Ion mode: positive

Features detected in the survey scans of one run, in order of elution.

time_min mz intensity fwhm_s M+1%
16.48 112.514 8.1e0 5 -
16.49 615.532 2.6e1 3 -
16.49 690.685 2.3e1 6 -
16.49 692.706 1.7e1 6 -
16.50 146.983 3.9e1 9 -
16.50 217.107 2.7e1 6 -
16.50 555.562 2.4e1 8 -
16.50 570.593 2.1e1 4 -
16.50 545.464 1.7e1 4 -
16.50 393.310 1.1e1 5 -
16.51 660.631 3.6e1 8 -
16.51 522.493 3.3e1 9 -
16.51 569.575 2.0e1 7 -
16.51 147.930 1.0e1 5 -
16.52 548.506 3.4e1 3 -
16.52 510.491 2.9e1 5 -
16.52 556.565 2.3e1 3 -
16.52 541.546 1.9e1 4 -
16.52 735.404 9.1e0 3 -
16.52 401.287 4.0e1 8 -
16.52 357.255 3.5e1 4 -
16.52 524.519 3.4e1 5 -
16.52 549.505 3.1e1 8 -
16.52 443.331 3.0e1 11 -
16.52 273.161 1.7e1 4 -
16.53 338.343 5.0e1 11 -
16.53 568.566 4.8e1 4 -
16.53 638.635 3.5e1 6 -
16.53 663.463 2.9e1 3 -
16.53 313.229 2.8e1 5 -
16.53 676.661 2.8e1 5 -
16.53 545.488 2.2e1 5 -
16.53 509.485 2.0e1 4 -
16.53 655.601 1.8e1 3 -
16.54 634.620 5.1e1 15 -
16.54 540.537 3.6e1 11 -
16.54 498.489 2.6e1 6 -
16.54 371.271 2.4e1 5 -
16.54 642.588 2.3e1 4 -
16.54 217.103 2.1e1 6 -
